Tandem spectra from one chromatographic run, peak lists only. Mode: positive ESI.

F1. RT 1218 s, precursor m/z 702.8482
158.9615 19
226.9491 100
294.9388 4
362.9220 13
430.9095 4
438.7941 3
698.9861 38
699.4923 38
699.9886 34
700.4927 8
700.6991 4
700.9814 4

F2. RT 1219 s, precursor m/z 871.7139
109.1036 7
137.1346 6
158.9621 14
175.1341 7
200.9514 8
216.0987 6
226.9500 38
239.2335 7
242.9209 9
321.2388 100
322.2383 19
337.2680 7
377.2446 9
394.8791 9
451.3791 7
551.4982 22
552.5016 6
553.5104 7
573.4899 11
574.4948 6
575.5109 7
593.5219 6
594.5127 9
595.5184 7
615.4979 68
616.5005 17
800.5524 6
822.5395 8
837.5541 6
853.2432 6
853.5682 8
867.9167 14
868.2514 10
868.5867 13
868.9050 6
869.7144 18

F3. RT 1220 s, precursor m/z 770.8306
133.0807 3
157.0992 4
158.9623 19
226.9497 100
227.9464 6
294.9410 6
362.9225 24
409.7686 3
430.9114 9
563.3677 3
642.4353 4
679.4736 3
766.8347 3
768.5148 11
769.2827 4

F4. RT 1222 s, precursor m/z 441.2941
103.1211 12
107.0823 8
117.9853 6
135.0761 6
142.1315 9
153.0907 7
161.0382 7
181.1188 36
182.1204 8
199.1285 13
206.1104 6
209.1142 11
210.1291 11
210.1461 9
220.1364 8
227.1278 15
264.2005 7
280.1750 8
284.1814 11
298.1657 27
312.1413 12
312.1792 100
313.1859 20
323.2007 8
342.2470 6
378.2013 7
378.2281 11
382.2353 22
383.2213 7
396.2466 69
397.2467 28
397.2933 9
398.2615 6
403.2747 7
407.2777 10
423.2964 17

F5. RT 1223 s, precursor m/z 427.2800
103.1185 8
107.0832 11
109.1023 7
113.1068 18
125.0958 17
132.0447 7
140.0633 6
156.1255 6
158.9658 8
164.1047 6
167.1045 21
168.1149 12
175.0345 9
184.8862 6
185.1201 13
213.1098 7
233.8837 10
247.1219 6
252.1019 7
270.1621 9
280.1534 36
281.1540 17
298.1616 97
299.1672 13
309.2262 7
325.2204 9
336.2270 9
364.2426 11
366.2643 7
370.2217 8
380.2620 8
381.2818 30
382.2311 100
382.2696 42
383.2393 16
409.2810 29

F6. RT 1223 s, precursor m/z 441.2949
103.1225 8
113.1065 8
140.0702 7
142.0665 8
152.1070 6
165.0835 9
168.1107 8
172.0390 7
180.0840 6
181.1148 7
185.0805 7
199.1326 13
206.1664 7
210.1492 6
225.1438 8
231.1222 7
236.1214 8
257.1042 7
268.0528 6
280.1685 6
298.1592 23
312.1775 100
313.1781 6
323.1872 6
329.6601 8
337.2191 9
338.1879 6
377.2554 7
378.2405 26
382.2700 13
394.2534 6
396.2502 33
397.2507 17
403.2806 12
423.2910 16
439.3043 6

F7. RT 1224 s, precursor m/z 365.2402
140.0659 27
148.0676 29
161.0219 37
164.9911 31
165.0976 31
177.0539 27
179.1109 29
192.1262 30
201.0911 42
223.0949 28
234.1127 51
235.0810 32
236.1310 31
244.0317 35
253.0292 27
253.1105 36
263.1352 100
274.1844 30
276.2371 29
296.2909 29
304.1472 31
319.2346 29
320.1463 46
336.2293 29
363.1855 32
363.2320 35

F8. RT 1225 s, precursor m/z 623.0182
207.1359 5
229.9136 10
248.9824 8
267.9402 6
289.9424 15
290.9280 5
291.9409 7
292.9034 5
311.9522 6
329.9608 12
331.9484 17
333.9500 8
351.9572 7
352.9408 6
353.9638 6
373.9583 7
393.9717 20
395.9673 7
396.9448 5
413.9780 14
415.9703 13
416.9623 9
447.2823 5
455.9879 26
475.9909 45
477.9936 38
478.9803 7
540.0054 100
541.0037 20
556.2566 6
558.0126 31
559.0208 15
571.2123 5
585.2059 5
602.0151 6
609.1664 5

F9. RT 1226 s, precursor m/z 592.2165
293.0342 7
295.0640 3
320.0242 3
321.0346 7
333.0424 4
333.0666 4
337.0680 12
339.0556 6
355.0813 3
363.0876 4
423.1563 5
441.1718 12
442.1750 4
443.1669 4
459.1732 5
461.1702 3
495.2145 4
505.1974 12
506.1905 6
507.1844 7
523.2116 52
524.2128 21
525.2088 17
533.1964 35
534.1985 9
535.1907 16
536.1932 4
551.2054 100
552.2115 32
553.2040 39
554.1972 6
569.2181 35
570.2155 13
571.2105 20
572.2043 6
587.2311 4

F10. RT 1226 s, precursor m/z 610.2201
356.1219 12
372.1483 14
384.1061 19
386.1046 13
441.1757 12
466.1553 19
468.1523 12
485.1581 13
493.1889 15
494.1502 13
521.1934 17
523.2028 26
524.2169 13
531.1822 14
533.1759 11
539.2051 20
539.2417 15
541.2047 13
549.1895 61
550.1813 14
551.1994 57
552.1987 19
553.2053 17
554.2052 16
567.1964 100
568.2012 43
569.2006 95
570.2042 15
571.1933 13
571.2250 13
585.2099 94
586.2129 27
587.2081 60
603.2266 30
604.2213 18
605.2234 22

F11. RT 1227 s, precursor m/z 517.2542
100.9340 7
161.0053 8
165.9955 8
206.0424 21
207.0484 10
250.9143 7
271.1037 10
299.0954 8
307.8902 10
344.7253 7
352.2500 12
369.1255 8
371.2307 8
372.2343 8
408.2444 8
416.9828 11
426.2871 7
445.2925 19
447.2093 8
451.1870 7
453.0836 8
455.2661 18
457.2561 8
471.2517 12
473.2747 68
474.2834 20
475.7656 11
481.2449 14
482.2506 8
489.7415 9
493.4314 8
499.2563 100
500.0477 8
500.2484 20
501.2591 13
515.3442 20

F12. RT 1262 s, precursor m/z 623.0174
267.9334 3
269.9286 5
289.9359 7
290.9183 5
291.9268 4
329.9483 5
331.9455 9
333.9378 4
351.9503 7
353.9427 4
373.9567 4
391.9612 4
393.9591 25
413.9646 16
415.9614 13
455.9733 18
457.9693 5
475.9804 21
477.9766 35
478.9751 4
539.9921 87
540.9960 11
558.0035 26
623.0168 100

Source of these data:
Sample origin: Pseudoalteromonas sp. with Aspergillus fumigatus
Instrument: maXis
Treatment: co-culture with Aspergillus fumigatus
Strain: CO133X
Extract: ethyl acetate
Medium: M1 agar
Data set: Pseudoalteromonas sp. genome mining.
